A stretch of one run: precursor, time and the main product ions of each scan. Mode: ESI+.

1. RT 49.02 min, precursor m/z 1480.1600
#m/z height
718.557 65
720.610 1000
734.588 260
746.736 274
747.750 64
748.610 61
760.605 697
774.649 165
943.777 86
1421.139 73

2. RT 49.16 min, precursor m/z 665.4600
#m/z height
552.374 58
553.368 132
608.472 217
609.409 1000
610.133 39

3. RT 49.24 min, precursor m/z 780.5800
#m/z height
183.976 68
387.266 232
388.268 437
389.272 297
392.277 693
393.258 1000
394.263 517
419.286 66
639.562 320
762.555 329

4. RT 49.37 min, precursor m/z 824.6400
#m/z height
184.016 1000
185.012 233
185.993 66
450.418 30
625.564 41
639.642 47
683.636 32
765.573 26
806.756 57
807.487 385

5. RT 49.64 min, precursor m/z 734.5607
#m/z height
184.025 1000
184.901 43
294.288 128

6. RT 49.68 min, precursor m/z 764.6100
#m/z height
184.033 1000
185.026 281
186.040 134
378.274 126
387.258 51
623.552 151
746.670 33

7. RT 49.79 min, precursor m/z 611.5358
#m/z height
285.181 80
307.260 466
355.041 739
356.025 1000
357.023 451
519.560 82
555.357 134
593.521 196
594.366 157
611.539 95

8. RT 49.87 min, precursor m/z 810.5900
#m/z height
184.032 242
627.588 181
750.756 30
751.557 1000
752.226 55

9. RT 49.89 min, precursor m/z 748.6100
#m/z height
184.025 1000
185.024 226
186.018 87
364.251 510
385.270 197
390.247 32
607.568 58
730.569 112

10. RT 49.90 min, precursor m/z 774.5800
#m/z height
184.036 1000
185.027 104
186.011 33
385.261 35
390.276 125
414.322 22
633.577 100
651.568 31
731.544 365
756.569 20

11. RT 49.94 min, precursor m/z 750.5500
#m/z height
359.223 91
361.236 173
364.230 1000
365.235 51
387.271 477
390.240 667
392.268 364
609.524 121
707.499 169
732.524 279

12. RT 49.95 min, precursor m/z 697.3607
#m/z height
305.268 172
323.286 1000
323.962 30
340.007 239
641.587 37
679.084 29
680.280 837

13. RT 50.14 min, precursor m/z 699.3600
#m/z height
305.346 107
306.273 64
307.356 54
323.318 692
324.345 238
325.314 354
340.010 89
342.003 141
681.539 175
682.331 1000

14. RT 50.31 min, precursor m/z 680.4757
#m/z height
184.045 121
311.247 1000
323.265 85
537.451 146
539.495 61
568.428 86
623.381 185
624.414 854
662.462 427
663.466 403

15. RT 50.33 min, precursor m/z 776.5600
#m/z height
183.993 149
385.231 347
387.256 47
390.267 123
392.256 1000
577.517 36
591.543 63
635.549 57
733.510 74
758.563 156

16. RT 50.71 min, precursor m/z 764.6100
#m/z height
184.014 1000
184.991 287
186.004 117
378.261 52
387.262 22
623.509 91

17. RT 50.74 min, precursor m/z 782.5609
#m/z height
183.995 831
599.535 175
627.581 150
639.609 39
640.633 68
641.605 637
722.697 22
723.533 1000
724.559 49
764.788 23

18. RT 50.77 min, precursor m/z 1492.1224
#m/z height
605.592 247
732.643 581
746.620 1000
760.502 914
774.681 178
786.642 131
788.734 219
789.667 100
972.777 162
1433.213 136

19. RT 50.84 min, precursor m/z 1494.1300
#m/z height
706.627 253
732.583 286
734.596 921
746.689 166
748.678 244
760.591 1000
761.667 164
762.662 299
774.650 168
788.614 391

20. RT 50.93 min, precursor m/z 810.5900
#m/z height
184.005 823
184.983 33
625.538 75
627.551 174
655.595 63
669.585 29
750.544 78
751.534 1000
793.538 21

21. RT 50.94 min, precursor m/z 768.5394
#m/z height
184.020 171
627.538 1000
628.335 49
709.544 68
725.517 213

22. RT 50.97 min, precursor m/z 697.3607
#m/z height
305.261 202
323.309 1000
339.998 231
641.489 21
680.281 896

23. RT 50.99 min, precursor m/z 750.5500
#m/z height
184.006 68
359.223 101
361.245 169
364.234 1000
387.271 464
390.267 704
392.263 352
607.552 67
609.565 294
732.557 292

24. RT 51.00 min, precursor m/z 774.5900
#m/z height
184.006 1000
185.013 68
186.016 20
385.237 39
390.262 138
605.566 26
632.571 24
633.571 187
731.498 167
756.506 25

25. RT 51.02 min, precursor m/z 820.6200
#m/z height
184.003 1000
184.908 40
549.567 29
552.356 33
635.554 50
679.610 476
760.504 32
761.568 319
762.581 31
802.798 20

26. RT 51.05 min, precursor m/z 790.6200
#m/z height
184.024 1000
185.003 258
186.021 78
406.375 41
605.590 413
649.556 75
747.529 23

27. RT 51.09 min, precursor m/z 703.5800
#m/z height
184.043 1000
339.268 141
340.280 163
364.243 629
365.265 564
391.282 25
392.309 37
393.279 36
647.460 32
685.578 330

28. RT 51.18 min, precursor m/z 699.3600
#m/z height
305.369 94
307.342 81
323.357 544
324.389 252
325.392 386
339.911 81
340.999 98
341.983 128
643.413 64
682.132 1000

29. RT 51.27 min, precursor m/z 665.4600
#m/z height
552.375 51
553.377 128
608.471 214
609.422 1000
610.061 35

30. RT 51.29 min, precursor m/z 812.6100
#m/z height
184.045 777
185.027 63
341.304 22
627.585 1000
628.564 52
629.544 25
725.558 26
752.577 204
753.581 165
794.724 36

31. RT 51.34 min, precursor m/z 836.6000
#m/z height
184.007 389
184.984 23
651.579 1000
653.575 34
776.616 25
777.564 184
778.536 21

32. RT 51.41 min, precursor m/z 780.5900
#m/z height
364.261 656
389.311 92
390.270 222
392.306 230
393.289 215
394.286 114
417.335 362
418.312 110
639.595 1000
762.598 233

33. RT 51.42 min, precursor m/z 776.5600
#m/z height
184.004 221
385.260 345
387.273 54
390.261 131
392.278 1000
577.526 49
591.558 105
635.568 84
733.541 164
758.578 161

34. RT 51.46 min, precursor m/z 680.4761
#m/z height
184.056 91
311.356 115
342.285 69
567.520 52
568.377 86
623.420 64
624.391 1000
662.590 542
663.526 344
671.967 51

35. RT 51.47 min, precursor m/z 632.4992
#m/z height
265.219 98
341.262 149
447.275 244
502.711 186
503.336 1000
558.462 156
559.377 442
577.353 526
614.780 396
615.471 659

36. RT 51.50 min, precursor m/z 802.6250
#m/z height
184.042 1000
185.026 45
385.293 29
418.342 94
603.579 176
617.604 58
661.685 60
759.559 207
760.582 43
784.691 49

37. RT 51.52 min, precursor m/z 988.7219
#m/z height
412.011 232
689.759 818
756.523 257
782.818 255
787.845 219
799.302 219
911.692 246
924.829 304
953.676 451
970.692 1000

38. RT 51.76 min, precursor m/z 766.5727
#m/z height
184.024 297
361.266 242
378.240 74
406.308 1000
526.348 33
625.528 714
707.527 102
723.559 27
748.594 144
749.522 25

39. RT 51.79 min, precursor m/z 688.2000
#m/z height
343.007 152
356.062 73
357.042 207
358.047 78
359.039 102
429.099 135
430.102 228
431.103 1000
432.085 521
433.081 859

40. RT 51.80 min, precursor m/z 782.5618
#m/z height
184.025 620
392.274 46
393.290 60
394.296 27
599.509 173
602.590 33
627.557 85
641.594 259
723.528 1000
764.618 32

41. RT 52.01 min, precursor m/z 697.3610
#m/z height
305.266 166
323.278 1000
339.964 248
573.503 30
585.473 36
641.482 484
678.821 42
680.255 864

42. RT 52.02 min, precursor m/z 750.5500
#m/z height
184.014 63
359.246 90
361.248 163
364.242 1000
365.255 58
387.284 454
390.255 659
392.263 303
609.541 155
732.562 297

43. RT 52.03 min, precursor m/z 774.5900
#m/z height
184.022 1000
185.018 103
186.003 21
385.237 48
390.254 128
633.556 137
731.506 180
756.601 29

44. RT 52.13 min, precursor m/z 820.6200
#m/z height
184.013 1000
185.032 31
549.582 44
552.500 34
635.696 75
679.604 251
761.589 259
762.648 56
802.663 31
820.625 60

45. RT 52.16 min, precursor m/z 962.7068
#m/z height
311.361 488
644.599 213
689.763 185
826.751 329
861.913 217
888.769 352
900.693 248
944.735 958
945.773 293
951.061 1000

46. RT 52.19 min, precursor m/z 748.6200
#m/z height
184.008 1000
185.019 207
186.019 80
364.247 800
385.278 314
390.256 60
605.583 100
606.593 130
607.565 985
730.516 138

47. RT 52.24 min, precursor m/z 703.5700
#m/z height
184.023 1000
184.875 25
339.269 107
340.277 121
364.248 436
365.245 409
647.431 36
685.596 278

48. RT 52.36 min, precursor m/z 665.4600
#m/z height
552.317 51
553.357 124
608.404 212
609.417 1000

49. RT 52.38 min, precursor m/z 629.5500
#m/z height
267.145 65
271.185 104
289.189 86
341.282 1000
342.296 473
343.272 287
345.252 294
377.227 72
573.482 57
611.503 96

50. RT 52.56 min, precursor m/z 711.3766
#m/z height
319.273 195
337.282 1000
339.945 203
655.470 129
693.491 133
694.320 644

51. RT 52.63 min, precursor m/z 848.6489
#m/z height
184.012 1000
184.850 35
549.525 33
577.544 46
649.566 44
663.665 76
707.614 521
747.623 57
788.609 108
789.573 61

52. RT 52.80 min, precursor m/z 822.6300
#m/z height
184.010 1000
184.914 42
526.346 34
549.555 28
551.505 31
637.575 39
681.606 653
762.606 44
763.578 238
804.648 24

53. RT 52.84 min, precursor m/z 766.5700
#m/z height
184.001 417
361.242 35
378.229 73
389.293 31
406.284 176
526.305 43
625.526 1000
707.501 146
723.511 32
748.621 45

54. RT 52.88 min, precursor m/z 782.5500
#m/z height
184.043 293
390.311 87
391.311 58
392.303 131
393.301 204
394.306 114
599.543 98
641.608 1000
723.526 549
764.634 59

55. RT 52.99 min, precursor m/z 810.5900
#m/z height
184.024 1000
625.554 134
627.559 173
628.638 132
629.627 626
630.629 397
647.657 265
648.710 174
750.546 109
751.555 939

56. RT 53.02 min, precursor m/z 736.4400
#m/z height
183.990 1000
184.975 240
186.014 73
321.944 194
322.973 72
361.339 134
362.331 326
379.343 301
380.332 960
719.292 667

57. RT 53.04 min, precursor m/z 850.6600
#m/z height
184.007 1000
184.989 51
551.613 36
577.556 46
651.550 226
665.490 23
667.576 22
709.624 61
719.609 22
791.716 29

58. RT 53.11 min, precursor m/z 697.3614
#m/z height
305.257 153
323.256 1000
339.960 224
573.526 32
585.459 106
599.461 28
623.518 44
641.462 867
679.421 173
680.310 754

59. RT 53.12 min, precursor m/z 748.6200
#m/z height
184.016 1000
184.995 99
185.995 30
364.239 304
385.243 119
390.252 21
605.541 22
606.573 30
607.566 244
730.558 60

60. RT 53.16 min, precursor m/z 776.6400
#m/z height
183.988 1000
184.976 222
185.982 71
385.211 77
390.235 32
392.240 227
652.594 26
733.508 45
758.514 55

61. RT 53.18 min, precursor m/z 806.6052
#m/z height
183.978 94
361.240 162
392.259 296
415.290 152
420.299 39
421.306 51
446.307 1000
446.951 50
665.595 229
788.611 175

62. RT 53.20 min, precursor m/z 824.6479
#m/z height
184.014 1000
185.089 37
551.575 42
625.530 65
639.550 69
641.536 24
683.613 777
764.575 53
765.661 134
807.447 23

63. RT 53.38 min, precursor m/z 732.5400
#m/z height
184.038 787
339.266 130
340.273 239
341.283 155
365.302 57
392.287 637
393.286 1000
394.304 622
591.589 490
714.586 306

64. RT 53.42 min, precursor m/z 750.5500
#m/z height
184.007 809
184.989 246
186.018 94
361.239 156
364.227 1000
387.256 429
390.250 683
392.271 305
609.529 133
732.549 302

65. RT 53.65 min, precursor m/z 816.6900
#m/z height
184.023 1000
185.015 208
186.005 108
631.587 179
675.544 21
757.520 76
797.746 55
798.725 160

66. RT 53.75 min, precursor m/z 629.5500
#m/z height
295.203 156
313.239 471
341.291 748
342.290 344
343.266 219
345.280 173
387.269 684
389.298 789
611.577 1000
612.610 178

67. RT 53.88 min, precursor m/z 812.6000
#m/z height
184.021 380
185.069 27
207.955 31
605.592 28
627.570 1000
671.631 43
725.537 31
752.544 58
753.548 128

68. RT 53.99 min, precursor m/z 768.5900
#m/z height
183.996 206
392.246 35
627.536 1000
628.164 41
709.537 125
725.516 32

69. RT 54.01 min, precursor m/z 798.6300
#m/z height
183.993 1000
184.989 53
460.256 41
599.535 48
613.543 85
657.565 594
738.580 79
739.548 453
740.608 48
755.553 83

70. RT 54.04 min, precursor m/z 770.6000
#m/z height
184.019 640
504.344 24
565.569 23
627.573 37
628.584 63
629.589 1000
711.564 930
712.624 27
727.499 49
753.451 47

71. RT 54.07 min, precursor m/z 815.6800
#m/z height
184.014 1000
184.974 217
185.970 60
630.554 118
796.650 59
797.700 237

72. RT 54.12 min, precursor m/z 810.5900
#m/z height
184.012 1000
625.526 188
627.541 155
629.622 269
630.624 244
647.625 116
669.615 171
750.586 189
751.536 985
792.682 221

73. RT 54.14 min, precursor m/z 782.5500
#m/z height
184.019 185
390.262 59
420.320 71
421.308 110
599.525 68
602.590 1000
604.615 111
620.589 405
641.615 306
723.497 388

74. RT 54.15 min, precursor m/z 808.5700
#m/z height
184.034 406
420.332 120
421.330 204
422.342 101
628.646 1000
630.642 108
646.641 414
667.638 344
749.553 311
790.683 84

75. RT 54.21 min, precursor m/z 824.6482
#m/z height
184.017 1000
538.487 24
551.516 26
625.583 34
639.628 33
683.620 215
764.555 35
765.591 42
807.499 23

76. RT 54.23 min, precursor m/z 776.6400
#m/z height
184.023 1000
185.015 267
186.028 87
385.280 208
390.258 101
392.297 617
591.556 85
635.592 70
652.648 122
758.565 117

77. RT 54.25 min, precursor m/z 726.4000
#m/z height
334.311 210
339.967 206
351.332 387
352.339 1000
363.253 169
364.236 492
365.250 149
585.553 115
708.778 335
709.409 613

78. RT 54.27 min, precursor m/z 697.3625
#m/z height
305.275 173
323.294 1000
339.938 227
529.322 42
557.428 44
573.521 44
599.531 36
641.467 388
679.680 300
680.348 686

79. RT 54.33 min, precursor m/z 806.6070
#m/z height
184.010 154
361.256 33
387.267 335
392.283 63
420.302 1000
446.317 201
607.562 30
665.590 135
747.530 42
788.608 169

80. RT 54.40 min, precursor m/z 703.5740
#m/z height
184.024 1000
339.243 70
340.259 80
364.254 332
365.237 310
685.571 224

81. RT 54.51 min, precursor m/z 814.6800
#m/z height
184.010 1000
185.017 115
628.849 23
629.573 256
755.598 28
796.718 239

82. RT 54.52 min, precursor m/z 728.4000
#m/z height
334.364 342
339.321 135
341.977 152
351.312 320
352.332 939
353.375 304
390.265 596
392.262 336
710.489 245
711.339 1000

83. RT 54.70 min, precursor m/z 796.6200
#m/z height
183.999 975
459.194 46
613.552 37
616.598 32
655.572 935
736.586 39
737.529 1000
738.524 53
753.628 141
779.464 63

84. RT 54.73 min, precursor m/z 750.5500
#m/z height
184.008 542
185.004 184
361.237 185
364.237 1000
387.253 414
390.249 706
392.269 251
609.513 113
626.591 220
732.569 292

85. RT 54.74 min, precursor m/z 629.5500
#m/z height
262.217 460
263.197 232
341.277 992
342.281 469
343.281 247
345.248 233
384.299 190
468.406 282
610.608 355
611.608 1000

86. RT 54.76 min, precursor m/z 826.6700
#m/z height
183.996 472
185.081 37
627.519 1000
628.297 36
641.532 44
685.616 499
725.629 32
767.541 66
783.603 25
808.626 66

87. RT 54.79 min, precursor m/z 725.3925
#m/z height
333.327 233
339.985 189
351.341 1000
708.282 589

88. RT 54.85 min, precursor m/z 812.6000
#m/z height
183.991 344
184.940 25
207.907 33
605.493 40
627.513 1000
671.544 33
714.559 24
725.487 38
752.546 135
753.528 157

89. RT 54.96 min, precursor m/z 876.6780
#m/z height
184.028 862
577.641 305
592.559 34
603.560 121
691.677 152
735.639 1000
736.274 33
745.642 35
817.699 56
859.782 74

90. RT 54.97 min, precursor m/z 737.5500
#m/z height
97.101 29
146.980 100
155.009 76
184.072 1000
185.076 324
186.077 245
187.079 45
280.867 28
666.740 29
737.543 39

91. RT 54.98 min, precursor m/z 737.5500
#m/z height
184.033 538
185.012 249
186.065 211
591.652 994
613.661 1000
614.679 216
663.522 256
702.649 305
719.735 296
720.554 318

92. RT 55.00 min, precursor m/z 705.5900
#m/z height
184.012 1000
185.000 65
313.232 35
364.282 33
365.300 38
392.230 119
393.273 125
564.607 58
579.362 81
687.577 137

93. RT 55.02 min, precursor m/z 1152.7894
#m/z height
630.657 48
648.709 188
666.684 22
810.717 38
972.777 130
990.792 70
1134.896 1000
1135.818 34
1143.146 48

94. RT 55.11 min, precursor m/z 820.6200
#m/z height
183.994 829
185.018 46
361.217 159
460.338 1000
549.508 127
635.705 107
679.609 222
761.578 196
802.663 151
803.604 53

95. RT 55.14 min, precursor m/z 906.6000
#m/z height
283.142 128
645.555 175
646.681 492
770.745 1000
782.688 109
789.783 198
824.624 150
838.682 195
847.607 153
888.690 129

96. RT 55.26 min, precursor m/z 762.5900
#m/z height
184.006 1000
184.998 173
186.005 65
280.973 58
282.994 93
431.058 61
505.099 95
506.086 63
507.071 108
577.521 101

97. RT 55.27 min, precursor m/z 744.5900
#m/z height
184.048 1000
339.259 65
364.240 55
378.255 105
392.297 199
406.308 281
420.329 64
504.358 70
603.563 998
726.621 108

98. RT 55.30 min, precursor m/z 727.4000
#m/z height
333.339 223
342.054 135
351.325 763
352.343 377
353.357 567
364.263 262
365.266 155
668.517 312
709.523 239
710.377 1000

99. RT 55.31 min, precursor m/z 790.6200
#m/z height
184.009 1000
184.979 119
186.033 27
605.539 977
606.176 46
649.526 104
731.573 31
747.517 35

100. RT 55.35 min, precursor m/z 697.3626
#m/z height
305.269 188
323.281 1000
339.974 271
573.522 79
599.516 44
623.507 36
641.522 255
678.763 59
679.750 447
680.376 620

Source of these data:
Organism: Homo sapiens
Acquired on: LTQ Orbitrap Velos
Preparation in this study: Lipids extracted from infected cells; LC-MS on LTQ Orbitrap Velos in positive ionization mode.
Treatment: icSARS-CoV infection
Time: 0 h post-infection
Method: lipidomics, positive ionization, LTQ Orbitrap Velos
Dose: MOI 5
Strain: 2B4
Material: cells
Project: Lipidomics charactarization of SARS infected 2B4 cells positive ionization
